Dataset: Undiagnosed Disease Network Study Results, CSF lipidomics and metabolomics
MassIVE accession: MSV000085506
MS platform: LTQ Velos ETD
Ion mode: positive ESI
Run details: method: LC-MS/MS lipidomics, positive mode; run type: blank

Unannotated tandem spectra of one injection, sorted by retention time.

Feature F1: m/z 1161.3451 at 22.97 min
big peaks, > 20 % | 355.1609 356.1830 373.3217 429.1526 430.7403 1111.9071 1112.7200 1113.4417 1127.4856
mid-size peaks, 5–20 % | 300.1645 357.1497 445.1999 446.1685 503.1404 504.1839 725.5226 817.4059 877.5190 1077.6768 1097.1757
small peaks, ≤ 5 % | 280.9188 417.1094

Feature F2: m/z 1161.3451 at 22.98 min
big peaks, > 20 % | 355.1093 429.1420 430.0482 1112.0938
mid-size peaks, 5–20 % | 281.0531 282.1006 342.0521 356.1740 503.0573 504.2029 513.2697 577.1231 578.2453 1110.6331 1112.8225 1116.7927 1126.5013 1142.9457
small peaks, ≤ 5 % | 327.1467 341.1313 446.1276 1094.8950

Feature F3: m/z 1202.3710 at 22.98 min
big peaks, > 20 % | 619.6734 906.2513 1026.1871 1066.0604 1142.2745 1149.9563 1183.9054
mid-size peaks, 5–20 % | 749.6324 1091.5232 1157.8038

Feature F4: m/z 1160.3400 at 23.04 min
big peaks, > 20 % | 355.0743 429.0944 503.0710 1111.1202
mid-size peaks, 5–20 % | 267.0259 281.2008 341.0492 371.1078 445.1878 741.2619 938.1273 1002.0942 1095.1241 1109.8606 1123.4464 1125.1140 1141.8453 1142.5563 1154.5145
small peaks, ≤ 5 % | 577.1197 791.6160 1033.9681

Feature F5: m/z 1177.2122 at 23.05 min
big peaks, > 20 % | 747.0177 783.8787 977.4697 1050.3416 1058.7700 1071.2697 1090.3948 1118.4938 1120.6638 1129.3601 1141.9175 1143.4991 1159.4780
mid-size peaks, 5–20 % | 431.3727 806.4283 821.6471 829.5333 892.2336 966.2484 1100.0094 1160.0952 1160.9617

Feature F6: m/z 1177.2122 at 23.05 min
big peaks, > 20 % | 521.6754 670.1795 807.6340 851.4567 868.3734 948.7830 952.4086 955.9751 964.8940 1053.1403 1070.2239 1108.6302 1117.6244 1128.1864 1135.2249 1136.7850 1141.3770 1142.2522 1144.2201 1160.2957
mid-size peaks, 5–20 % | 895.0613 993.3811

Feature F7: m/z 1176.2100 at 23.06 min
big peaks, > 20 % | 649.4092 720.4115 744.0294 921.5214 997.9073 1039.1927 1046.1860 1062.6710 1087.0939 1087.9928 1119.1119 1127.2563 1138.1945 1141.1985 1143.1868 1157.8759 1158.7922 1168.5159
mid-size peaks, 5–20 % | 371.0519 769.9157 1058.1421 1089.2777

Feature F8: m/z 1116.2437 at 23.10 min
big peaks, > 20 % | 980.1370 994.2664 1009.9269 1029.1454 1059.3859 1068.1937 1074.9554 1081.4790 1082.3138 1084.2456 1099.0604 1100.2090
mid-size peaks, 5–20 % | 831.9202 905.8108 908.4037 920.1308 955.3000 1010.6319 1027.9595 1073.2834 1075.9445 1076.9893

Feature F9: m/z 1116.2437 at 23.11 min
big peaks, > 20 % | 993.0827 1009.1650 1028.1049 1067.1694 1081.0967 1083.2712 1098.4309 1099.1256
mid-size peaks, 5–20 % | 894.0361 904.9807 919.1446 979.1588 1031.2360 1066.3381 1068.9231 1074.9583 1075.7910 1079.9280 1082.1770 1086.1228 1097.6156
small peaks, ≤ 5 % | 1074.1842

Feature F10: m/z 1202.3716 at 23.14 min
big peaks, > 20 % | 356.1620 1073.3085 1083.5460 1114.5935 1115.2650 1167.3442 1173.9915 1185.1527 1186.4662
mid-size peaks, 5–20 % | 777.8716 819.7376 855.5192 891.1472 936.6010 939.0010 1025.0720 1026.9769 1040.6694 1118.1454 1118.9446 1141.1921 1143.7877

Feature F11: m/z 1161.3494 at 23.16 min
big peaks, > 20 % | 341.1016 538.0174 672.2846 769.6281 826.5587 865.1384 1029.8602 1073.7520 1077.4744 1079.8011 1099.3492 1100.7902 1102.7096 1111.9716 1113.5521 1129.6431 1140.2144 1143.7798 1144.7290
mid-size peaks, 5–20 % | 429.3589 801.2470 1006.6364

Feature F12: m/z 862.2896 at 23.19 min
big peaks, > 20 % | 237.0527
mid-size peaks, 5–20 % | 207.0397 311.1103 355.0857 371.0927 385.0787 445.1010 459.1065 607.2695
small peaks, ≤ 5 % | 341.0136 429.0905 519.0886 533.1135 681.2421
